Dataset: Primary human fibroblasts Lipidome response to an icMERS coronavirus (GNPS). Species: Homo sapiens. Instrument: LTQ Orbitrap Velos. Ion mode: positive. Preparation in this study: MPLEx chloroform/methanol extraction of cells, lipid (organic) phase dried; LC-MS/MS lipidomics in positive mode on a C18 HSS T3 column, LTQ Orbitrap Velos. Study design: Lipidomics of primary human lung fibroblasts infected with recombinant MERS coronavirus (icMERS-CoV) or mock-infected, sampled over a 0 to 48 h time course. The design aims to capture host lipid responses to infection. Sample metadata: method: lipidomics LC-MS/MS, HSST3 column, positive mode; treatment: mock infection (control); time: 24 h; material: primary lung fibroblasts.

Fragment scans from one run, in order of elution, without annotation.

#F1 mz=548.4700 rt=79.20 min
97.101 47 / 106.934 46 / 120.995 71 / 133.085 100
174.071 46 / 185.842 47 / 231.116 50 / 274.745 45
287.968 52 / 298.150 51 / 383.810 46 / 442.297 49
448.951 49

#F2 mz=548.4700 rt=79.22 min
306.335 9 / 362.345 9 / 416.980 7 / 418.161 10
447.501 8 / 471.046 9 / 474.499 12 / 475.558 78
488.513 23 / 489.516 7 / 490.451 18 / 491.879 7
512.506 9 / 513.516 11 / 530.593 100 / 531.471 96
532.201 13 / 539.786 9

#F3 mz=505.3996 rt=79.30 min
281.114 10 / 282.134 5 / 283.062 10 / 405.471 5
413.312 8 / 417.404 15 / 428.400 10 / 431.306 11
443.485 6 / 445.420 16 / 446.304 6 / 447.243 17
459.503 8 / 463.380 6 / 469.473 9 / 487.437 100
488.362 12 / 497.365 15

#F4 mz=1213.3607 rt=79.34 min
467.340 24 / 478.373 25 / 895.116 55 / 927.090 41
946.434 24 / 1043.375 30 / 1065.615 35 / 1086.137 32
1139.274 80 / 1153.340 95 / 1154.325 73 / 1157.227 44
1162.625 36 / 1177.999 67 / 1181.899 36 / 1184.800 39
1195.637 100 / 1196.467 98

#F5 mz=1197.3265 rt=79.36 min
863.841 14 / 919.648 10 / 1014.067 20 / 1099.284 9
1103.315 11 / 1110.031 28 / 1119.473 13 / 1136.815 13
1137.420 19 / 1138.740 13 / 1139.425 31 / 1151.540 19
1153.400 25 / 1154.374 16 / 1165.172 13 / 1179.605 100
1180.459 11 / 1189.256 18

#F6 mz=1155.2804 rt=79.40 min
321.175 9 / 448.656 8 / 839.225 8 / 904.999 7
928.468 8 / 970.063 11 / 983.180 7 / 1015.938 7
1034.266 11 / 1037.153 7 / 1042.447 9 / 1057.250 12
1079.346 9 / 1095.081 21 / 1096.142 15 / 1098.316 10
1137.394 100 / 1138.458 18

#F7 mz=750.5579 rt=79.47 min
184.064 9 / 364.396 80 / 387.383 16 / 390.326 51
578.341 8 / 608.910 8 / 609.750 9 / 626.730 21
676.525 9 / 690.693 20 / 691.603 28 / 692.837 13
707.780 8 / 708.689 7 / 714.778 14 / 715.824 11
732.618 100 / 733.722 30

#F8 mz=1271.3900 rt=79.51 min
629.605 7 / 688.731 7 / 756.786 7 / 810.085 7
811.122 9 / 922.992 14 / 1033.864 11 / 1089.858 8
1190.085 6 / 1198.494 8 / 1211.264 22 / 1212.362 17
1213.408 9 / 1216.248 18 / 1227.259 13 / 1241.841 7
1253.541 36 / 1254.609 100

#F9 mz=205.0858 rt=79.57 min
66.097 5 / 68.956 3 / 109.137 17 / 121.138 33
146.030 11 / 149.176 100 / 161.176 28 / 168.801 5
175.013 12 / 187.217 54 / 188.054 18 / 195.057 8

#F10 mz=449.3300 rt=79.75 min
99.138 11 / 142.129 27 / 287.176 5 / 289.297 27
290.248 40 / 291.257 54 / 307.214 5 / 308.285 10
309.243 18 / 333.338 5 / 364.396 6 / 389.342 16
393.240 5 / 413.502 15 / 431.497 100 / 432.438 14
433.307 12 / 440.444 6

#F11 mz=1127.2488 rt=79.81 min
498.567 20 / 714.684 21 / 728.977 25 / 806.573 21
927.137 16 / 986.070 24 / 1013.023 20 / 1029.326 28
1037.031 15 / 1041.794 30 / 1053.225 24 / 1055.499 25
1067.039 47 / 1080.492 26 / 1084.331 35 / 1085.203 19
1109.606 100 / 1110.558 70

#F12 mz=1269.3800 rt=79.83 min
680.731 5 / 884.710 4 / 898.013 6 / 990.314 4
1108.203 4 / 1150.339 5 / 1155.578 6 / 1187.646 5
1189.911 5 / 1195.229 5 / 1207.670 9 / 1209.380 8
1210.654 11 / 1216.611 4 / 1223.495 4 / 1237.263 6
1251.508 18 / 1252.633 100

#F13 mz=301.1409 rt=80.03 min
113.073 16 / 146.175 17 / 147.106 22 / 149.149 23
188.118 23 / 189.172 58 / 191.213 18 / 201.191 26
201.894 16 / 209.183 18 / 217.248 36 / 224.116 25
241.197 74 / 255.227 100 / 259.239 85 / 261.242 40
267.286 49 / 284.324 63

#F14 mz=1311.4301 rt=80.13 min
529.089 4 / 700.554 6 / 750.787 3 / 839.710 4
893.037 4 / 1030.091 5 / 1045.406 6 / 1070.380 4
1164.354 3 / 1246.449 7 / 1252.092 4 / 1258.660 7
1264.607 7 / 1276.425 8 / 1277.460 5 / 1292.781 8
1293.488 17 / 1294.641 100

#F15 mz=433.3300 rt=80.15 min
98.984 100 / 208.953 22 / 210.950 30 / 212.947 3
320.918 5 / 322.917 3

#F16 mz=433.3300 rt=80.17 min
127.154 13 / 141.035 20 / 149.097 7 / 208.951 5
211.040 9 / 213.040 3 / 275.122 35 / 289.102 41
293.181 13 / 307.170 12 / 318.969 13 / 320.943 100
321.941 7 / 322.967 83 / 345.136 3 / 373.359 6
415.358 42 / 416.347 22

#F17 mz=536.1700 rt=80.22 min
149.045 41 / 167.055 14 / 221.084 10 / 223.063 10
239.095 7 / 281.051 61 / 297.082 3 / 299.061 100
320.919 3 / 326.965 3 / 341.017 8 / 344.976 13
359.028 15 / 415.036 57 / 417.857 7 / 451.861 3
476.870 17 / 503.106 11

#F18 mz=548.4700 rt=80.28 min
95.048 52 / 106.894 87 / 107.960 53 / 109.101 80
110.134 60 / 123.116 100 / 125.032 58 / 131.070 69
133.086 100 / 191.829 59 / 214.910 57 / 303.851 61
330.013 53 / 408.978 62 / 419.479 69 / 486.133 63

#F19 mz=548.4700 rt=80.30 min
447.301 10 / 454.320 8 / 461.457 15 / 463.400 6
471.542 13 / 472.359 6 / 475.479 57 / 488.432 18
489.387 10 / 490.431 12 / 491.389 6 / 502.477 6
512.569 6 / 513.615 9 / 520.534 5 / 530.615 100
531.562 80 / 532.537 8

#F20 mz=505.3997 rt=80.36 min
281.190 7 / 282.040 5 / 283.193 12 / 333.333 6
357.131 6 / 417.308 14 / 429.406 7 / 443.375 11
445.366 24 / 447.474 21 / 459.455 6 / 461.431 6
463.319 6 / 487.508 100 / 488.348 13 / 489.153 4
496.959 33 / 497.582 10

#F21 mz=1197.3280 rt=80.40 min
539.770 16 / 591.679 17 / 835.854 14 / 910.102 14
929.978 14 / 983.272 18 / 1009.446 13 / 1054.075 17
1063.210 22 / 1076.395 15 / 1092.288 13 / 1135.595 22
1137.658 60 / 1138.292 21 / 1141.377 17 / 1151.240 42
1165.577 12 / 1179.246 100

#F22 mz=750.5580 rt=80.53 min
361.396 19 / 364.352 82 / 387.283 38 / 390.412 60
392.468 34 / 609.758 22 / 626.772 31 / 652.731 14
663.686 29 / 668.120 14 / 689.326 18 / 690.517 42
691.336 15 / 692.565 18 / 707.773 12 / 715.749 16
732.740 100 / 733.751 17

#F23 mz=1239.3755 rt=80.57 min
676.732 27 / 711.864 21 / 745.908 24 / 809.072 23
864.745 33 / 911.582 50 / 973.040 21 / 1022.893 34
1051.277 28 / 1143.533 32 / 1179.179 46 / 1180.630 41
1182.395 25 / 1194.168 60 / 1215.385 34 / 1221.445 100
1222.452 32 / 1223.124 28

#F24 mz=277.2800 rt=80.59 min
132.072 34 / 146.096 100 / 146.874 4 / 165.056 3
203.126 4 / 221.221 5 / 231.207 3 / 235.264 5
259.251 11

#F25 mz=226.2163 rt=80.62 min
100.100 32 / 122.162 5 / 141.156 17 / 152.174 2
165.207 2 / 166.132 76 / 167.193 100 / 168.085 8
169.205 4 / 184.207 6 / 185.045 3 / 208.197 29
209.231 20

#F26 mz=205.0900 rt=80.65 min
95.074 9 / 116.950 12 / 121.114 10 / 123.137 10
131.137 10 / 136.139 7 / 149.118 100 / 151.173 6
159.118 47 / 159.825 3 / 163.090 16 / 163.956 24
175.167 7 / 187.154 78 / 188.043 23

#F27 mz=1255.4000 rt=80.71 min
570.605 23 / 602.582 30 / 708.879 22 / 864.461 32
868.705 30 / 888.072 19 / 1017.402 28 / 1035.869 19
1069.392 22 / 1138.147 19 / 1167.310 29 / 1194.605 43
1195.383 41 / 1215.578 32 / 1220.760 47 / 1231.731 25
1237.348 91 / 1238.428 100

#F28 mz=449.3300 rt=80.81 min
141.114 30 / 142.108 27 / 143.123 7 / 288.976 19
290.144 62 / 291.141 57 / 307.180 8 / 308.230 21
309.203 29 / 389.248 23 / 391.349 17 / 393.210 8
413.420 17 / 414.279 7 / 431.378 100 / 432.437 28
433.236 10 / 440.116 7

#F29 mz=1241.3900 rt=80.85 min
714.388 15 / 906.880 14 / 921.129 13 / 942.019 13
982.971 24 / 1052.419 18 / 1055.739 18 / 1072.134 12
1151.040 24 / 1153.219 15 / 1181.317 63 / 1183.025 17
1184.010 29 / 1199.518 14 / 1205.369 31 / 1223.258 100
1224.010 21 / 1224.758 22

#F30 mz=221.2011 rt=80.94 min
160.927 1 / 165.055 1 / 221.201 100

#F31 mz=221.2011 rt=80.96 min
99.063 4 / 107.073 6 / 123.162 5 / 137.148 2
139.182 3 / 144.007 3 / 159.126 6 / 159.993 7
161.166 33 / 162.159 9 / 165.134 9 / 175.168 6
176.133 3 / 179.163 42 / 180.147 7 / 193.238 16
203.132 100 / 204.082 46

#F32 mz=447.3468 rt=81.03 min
85.090 11 / 99.096 11 / 141.100 62 / 149.020 4
289.099 100 / 307.211 31 / 431.042 7

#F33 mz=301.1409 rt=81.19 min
135.050 9 / 165.088 7 / 170.969 9 / 175.214 14
197.177 12 / 199.221 9 / 214.134 16 / 237.183 12
241.263 15 / 242.205 9 / 244.253 10 / 255.228 23
257.306 41 / 259.205 14 / 265.278 17 / 281.287 7
283.249 100 / 284.249 64

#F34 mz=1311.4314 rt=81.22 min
684.628 3 / 750.835 8 / 784.123 3 / 963.065 4
1013.892 3 / 1033.555 2 / 1049.482 3 / 1153.308 3
1192.295 3 / 1224.700 4 / 1226.967 5 / 1234.660 2
1237.473 3 / 1248.230 3 / 1251.384 8 / 1276.377 3
1293.509 12 / 1294.591 100

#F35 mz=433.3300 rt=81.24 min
98.984 100 / 149.023 3 / 208.953 22 / 210.950 30
212.947 3 / 320.918 5 / 322.916 3

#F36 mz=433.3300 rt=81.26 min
85.064 5 / 127.111 10 / 141.073 16 / 209.026 7
210.999 10 / 275.005 20 / 289.230 25 / 293.258 8
307.264 4 / 319.013 16 / 320.921 100 / 321.995 6
322.928 71 / 323.959 4 / 373.358 4 / 397.268 5
415.351 26 / 416.336 14

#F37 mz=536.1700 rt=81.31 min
149.045 42 / 167.055 13 / 221.084 10 / 223.063 10
239.094 7 / 281.051 58 / 297.082 3 / 299.061 100
320.919 3 / 326.965 3 / 341.017 8 / 344.976 13
359.028 16 / 415.036 57 / 417.857 8 / 451.862 2
476.870 18 / 503.106 11

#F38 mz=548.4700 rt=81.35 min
95.085 57 / 99.929 47 / 106.891 45 / 109.101 58
112.917 46 / 133.084 100 / 143.925 52 / 189.862 54
219.770 43 / 320.194 51 / 452.036 42

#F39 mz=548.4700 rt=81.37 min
418.375 7 / 449.277 5 / 460.879 5 / 463.345 6
471.365 17 / 474.347 6 / 475.459 73 / 484.921 5
488.547 6 / 489.428 7 / 490.336 17 / 505.531 8
512.474 5 / 513.423 7 / 530.517 100 / 531.489 64
532.402 5 / 540.288 10

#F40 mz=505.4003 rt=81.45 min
281.166 9 / 283.119 12 / 407.400 5 / 411.293 6
417.069 12 / 420.235 5 / 421.416 7 / 429.382 7
445.333 22 / 446.327 5 / 447.441 14 / 448.300 8
463.499 5 / 469.208 16 / 487.488 100 / 488.368 18
489.154 6 / 497.025 12

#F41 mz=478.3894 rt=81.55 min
101.910 3 / 102.128 5 / 109.102 6 / 123.116 6
184.222 3 / 185.184 3 / 263.900 8 / 281.910 4
304.906 17 / 322.915 39 / 360.840 35 / 385.946 3
398.914 4 / 419.853 100

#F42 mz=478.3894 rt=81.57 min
123.142 6 / 217.941 5 / 290.272 5 / 357.059 6
390.467 7 / 402.383 6 / 418.270 17 / 419.241 12
420.320 13 / 421.277 8 / 432.411 5 / 433.459 9
437.361 5 / 442.363 5 / 443.366 15 / 459.557 15
460.483 100 / 461.481 50

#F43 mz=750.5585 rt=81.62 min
364.346 98 / 387.321 46 / 390.410 44 / 609.672 11
620.496 14 / 626.735 33 / 665.598 13 / 688.894 13
690.426 22 / 691.411 20 / 692.678 13 / 706.921 12
707.700 10 / 708.360 10 / 715.738 13 / 732.182 27
732.803 100 / 733.722 31

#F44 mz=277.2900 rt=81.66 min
132.115 35 / 146.123 100 / 146.860 2 / 203.150 3
221.236 3 / 235.180 3 / 259.196 11 / 260.063 3

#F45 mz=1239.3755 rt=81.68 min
310.342 9 / 631.468 5 / 750.971 5 / 811.097 8
926.758 6 / 1010.290 4 / 1041.263 6 / 1109.585 4
1145.492 4 / 1154.783 8 / 1179.179 10 / 1180.091 8
1186.408 5 / 1204.502 3 / 1212.787 3 / 1221.611 25
1222.409 5 / 1239.366 100

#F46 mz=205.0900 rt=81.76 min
109.019 7 / 111.063 13 / 119.091 5 / 123.149 12
141.017 5 / 143.011 13 / 145.034 4 / 146.097 3
147.073 10 / 149.059 100 / 150.023 11 / 161.081 3
162.026 14 / 163.133 36 / 163.976 27 / 177.056 48
187.072 50 / 188.124 36

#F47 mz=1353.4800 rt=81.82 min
751.177 3 / 764.694 3 / 835.887 4 / 897.801 3
1083.118 5 / 1123.049 3 / 1125.052 4 / 1149.058 4
1196.223 4 / 1265.342 3 / 1280.145 3 / 1292.971 16
1293.899 3 / 1300.809 5 / 1307.409 5 / 1335.833 25
1336.762 100 / 1344.594 4

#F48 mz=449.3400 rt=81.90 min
85.119 7 / 142.120 20 / 289.299 15 / 290.242 45
291.202 44 / 307.369 7 / 308.285 14 / 309.302 10
361.420 12 / 364.299 7 / 385.419 6 / 389.394 12
391.348 18 / 405.357 9 / 413.509 9 / 431.453 100
432.374 17 / 433.254 15

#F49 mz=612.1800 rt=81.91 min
149.045 31 / 221.084 35 / 223.080 14 / 239.094 24
281.051 13 / 283.048 12 / 285.009 46 / 286.009 17
287.006 32 / 299.061 23 / 300.062 11 / 301.058 20
355.069 62 / 356.070 38 / 357.067 100 / 402.982 15
417.035 11 / 420.993 14

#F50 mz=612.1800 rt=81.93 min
221.186 3 / 223.129 3 / 281.130 5 / 282.128 3
283.113 5 / 355.085 65 / 356.096 43 / 357.107 100
358.066 3 / 371.179 4 / 372.177 4 / 373.150 6
417.150 3 / 577.516 2 / 579.266 11 / 593.594 7
594.537 9 / 595.458 15

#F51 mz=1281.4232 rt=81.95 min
535.454 31 / 635.652 29 / 697.687 68 / 825.448 38
969.135 34 / 982.228 39 / 1030.071 61 / 1038.124 34
1042.264 30 / 1193.515 56 / 1205.519 38 / 1207.887 29
1219.937 42 / 1221.398 35 / 1222.173 32 / 1263.331 100
1264.896 45 / 1273.165 37

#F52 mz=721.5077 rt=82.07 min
184.081 21 / 533.533 16 / 551.829 16 / 589.273 20
595.555 36 / 597.659 19 / 647.556 14 / 661.669 51
662.686 20 / 663.696 38 / 675.849 25 / 677.630 15
685.767 15 / 686.760 22 / 702.830 45 / 703.684 100
704.672 92 / 705.561 13

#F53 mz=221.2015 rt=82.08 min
160.926 2 / 221.201 100

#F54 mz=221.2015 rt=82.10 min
109.121 4 / 125.092 5 / 136.093 5 / 137.145 4
148.968 11 / 153.103 3 / 161.071 11 / 163.161 11
164.061 9 / 165.182 13 / 177.140 5 / 177.990 7
179.159 14 / 185.105 15 / 193.171 15 / 203.206 100
204.176 6 / 205.879 3

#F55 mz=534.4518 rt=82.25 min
329.256 6 / 435.528 6 / 449.106 8 / 461.472 9
474.341 21 / 475.274 20 / 476.461 19 / 492.750 9
498.582 8 / 499.404 18 / 500.455 6 / 506.605 8
516.562 100 / 517.525 43 / 518.572 6 / 525.110 7

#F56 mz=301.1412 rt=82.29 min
171.170 20 / 179.043 7 / 188.899 15 / 199.167 7
203.217 18 / 205.259 8 / 213.092 26 / 228.283 8
229.192 9 / 241.156 18 / 245.255 11 / 255.221 31
258.171 10 / 259.196 12 / 260.152 11 / 273.300 14
283.261 100 / 284.220 45

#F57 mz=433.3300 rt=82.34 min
85.067 7 / 127.107 18 / 141.039 21 / 208.902 6
210.914 9 / 275.219 25 / 289.092 30 / 293.231 8
307.299 7 / 318.995 12 / 320.890 100 / 321.892 8
322.907 84 / 375.320 5 / 397.377 4 / 415.378 37
416.287 14 / 424.949 5

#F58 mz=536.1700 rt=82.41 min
147.065 2 / 149.045 41 / 167.055 12 / 221.084 9
223.063 10 / 239.094 6 / 281.051 57 / 297.083 2
299.061 100 / 320.919 3 / 326.965 3 / 341.017 8
344.976 12 / 359.028 17 / 415.036 57 / 417.857 8
476.870 18 / 503.106 10

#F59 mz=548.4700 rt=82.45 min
95.086 95 / 106.894 68 / 109.101 88 / 123.117 100
133.086 83 / 164.858 60 / 178.949 72 / 217.104 64
287.982 79 / 292.930 67 / 325.159 64 / 366.739 68
438.147 69 / 524.950 66

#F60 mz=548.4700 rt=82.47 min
305.366 8 / 306.182 8 / 436.105 11 / 463.251 10
471.374 10 / 474.791 10 / 475.510 73 / 487.737 8
489.333 16 / 490.444 9 / 501.409 8 / 503.503 7
513.574 8 / 517.433 7 / 530.420 100 / 531.398 74
532.113 12 / 539.819 9
